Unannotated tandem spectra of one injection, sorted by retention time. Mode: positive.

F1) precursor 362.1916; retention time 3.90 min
361.2220 (999);
362.1911 (537);
362.6912 (156)

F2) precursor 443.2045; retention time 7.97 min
142.9394 (230);
144.9368 (26);
175.0576 (26);
195.0644 (24);
247.0614 (28);
363.2465 (74);
419.1747 (24);
443.2046 (999)

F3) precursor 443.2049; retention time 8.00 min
142.9389 (196);
195.0615 (26);
323.2581 (17);
363.2463 (50);
419.1805 (19);
443.2040 (999)

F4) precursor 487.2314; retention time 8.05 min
142.9384 (122);
319.2216 (16);
363.2455 (21);
365.1465 (41);
366.1488 (19);
367.2817 (50);
383.1554 (67);
383.2709 (17);
384.1577 (32);
401.1677 (74);
402.1686 (15);
407.2751 (62);
419.1761 (204);
420.1791 (41);
437.1884 (104);
438.1920 (18);
442.1885 (19);
484.3584 (33);
485.3619 (37);
487.2314 (999)

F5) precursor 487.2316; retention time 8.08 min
142.9392 (146);
319.2220 (19);
365.1469 (40);
366.1515 (18);
367.2832 (57);
368.2932 (21);
383.1564 (72);
383.2716 (26);
384.1633 (22);
401.1675 (107);
402.1699 (29);
407.2729 (58);
408.2812 (24);
419.1761 (242);
420.1791 (41);
437.1881 (120);
438.1919 (18);
439.1841 (20);
485.2879 (22);
485.3580 (25);
487.2317 (999)

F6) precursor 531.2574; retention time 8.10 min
142.9400 (52);
195.0777 (17);
411.3105 (98);
412.3148 (34);
451.3014 (63);
531.2570 (999)

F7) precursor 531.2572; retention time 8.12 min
142.9364 (42);
411.3101 (112);
412.3124 (35);
451.2998 (40);
531.2573 (999)

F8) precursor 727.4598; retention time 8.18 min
727.4583 (999)

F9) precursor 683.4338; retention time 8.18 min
597.3231 (16);
683.4334 (999)

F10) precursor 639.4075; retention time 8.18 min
553.2940 (19);
639.4070 (999)

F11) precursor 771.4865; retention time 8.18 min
771.4840 (999)

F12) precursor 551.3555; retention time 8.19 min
287.1471 (10);
473.3433 (225);
474.3474 (43);
551.3550 (999)

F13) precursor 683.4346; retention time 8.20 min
369.1699 (5);
371.1570 (7);
531.2635 (5);
597.3245 (8);
683.4337 (999)

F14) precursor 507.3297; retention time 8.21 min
127.0364 (8);
155.0683 (10);
171.0634 (11);
200.0968 (11);
215.0879 (9);
243.1205 (8);
287.1396 (8);
381.1938 (22);
429.3188 (178);
430.3195 (34);
507.3293 (999)

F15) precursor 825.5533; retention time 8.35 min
324.3205 (14);
825.5532 (999)

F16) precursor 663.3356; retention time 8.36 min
543.3854 (42);
544.3898 (14);
563.4068 (8);
663.3342 (999)

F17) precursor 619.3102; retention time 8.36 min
133.0867 (22);
499.3605 (75);
500.3689 (24);
539.3480 (22);
619.3080 (999)

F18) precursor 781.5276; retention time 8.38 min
781.5274 (999)

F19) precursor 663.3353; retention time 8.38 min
133.0860 (9);
177.1123 (8);
239.0864 (8);
543.3854 (40);
544.3866 (13);
563.3969 (12);
583.3768 (10);
663.3348 (999)

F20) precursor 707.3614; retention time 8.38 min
587.4100 (30);
588.4124 (10);
605.4260 (8);
607.4257 (15);
705.3576 (7);
707.3605 (999)

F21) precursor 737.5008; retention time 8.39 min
736.3574 (9);
736.8488 (6);
737.3402 (8);
737.5001 (999)

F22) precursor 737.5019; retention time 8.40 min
736.3562 (6);
736.8453 (7);
737.3543 (7);
737.5001 (999);
737.8521 (6)

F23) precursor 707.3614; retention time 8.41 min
177.1116 (12);
587.4070 (34);
588.4091 (21);
608.4326 (29);
707.3596 (999)

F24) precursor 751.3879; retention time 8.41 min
650.4564 (22);
651.4515 (29);
693.4675 (13);
751.3875 (999)

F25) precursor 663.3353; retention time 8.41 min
184.0744 (103);
543.3856 (63);
544.3871 (38);
663.3353 (999)

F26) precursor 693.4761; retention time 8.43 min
692.8336 (5);
693.3164 (5);
693.4750 (999)

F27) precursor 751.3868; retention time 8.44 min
133.0849 (35);
631.4397 (33);
649.4385 (24);
651.4632 (24);
751.3862 (999)

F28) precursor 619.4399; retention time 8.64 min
540.0054 (65);
619.4396 (999)

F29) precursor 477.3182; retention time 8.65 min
127.0339 (25);
337.1616 (30);
379.1601 (51);
397.1728 (38);
415.1857 (63);
433.1918 (125);
434.1945 (34);
437.3026 (29);
451.2029 (80);
452.2057 (30);
474.3435 (25);
475.8076 (24);
477.3184 (999)

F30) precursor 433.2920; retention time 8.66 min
355.2828 (102);
356.2850 (35);
433.2933 (999)

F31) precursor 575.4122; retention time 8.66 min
105.0711 (75);
541.3439 (42);
575.4130 (999)

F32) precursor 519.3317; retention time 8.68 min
260.1067 (85);
421.2201 (77);
456.1619 (70);
474.1766 (102);
516.8181 (136);
517.3649 (86);
519.3313 (999)

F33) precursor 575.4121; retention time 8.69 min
105.0697 (67);
575.4138 (999)

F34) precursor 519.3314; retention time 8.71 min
260.1058 (93);
282.2778 (273);
474.1853 (120);
516.8186 (119);
517.3677 (89);
519.3304 (999)

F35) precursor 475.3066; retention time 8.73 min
282.2792 (105);
283.2812 (74);
337.1638 (85);
433.1886 (89);
451.1999 (92);
475.3053 (999)

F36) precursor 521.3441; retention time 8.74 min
282.2772 (54);
456.1669 (33);
476.1761 (33);
519.3279 (79);
519.8296 (49);
521.3435 (999)

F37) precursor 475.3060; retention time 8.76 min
472.2985 (118);
473.3405 (183);
475.3053 (999)

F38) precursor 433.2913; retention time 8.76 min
431.2829 (85);
431.7803 (140);
433.2916 (999)

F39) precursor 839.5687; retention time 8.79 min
133.0872 (17);
175.0940 (17);
545.2748 (19);
839.5682 (999)

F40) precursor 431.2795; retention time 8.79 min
293.1320 (143);
428.7672 (159);
431.2805 (999)

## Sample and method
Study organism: Homo sapiens
Mass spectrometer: maXis
Preparation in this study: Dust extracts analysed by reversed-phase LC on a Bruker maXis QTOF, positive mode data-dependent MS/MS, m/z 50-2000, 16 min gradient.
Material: child mattress dust
Health: asthma
Title: Mattress Dust
Repository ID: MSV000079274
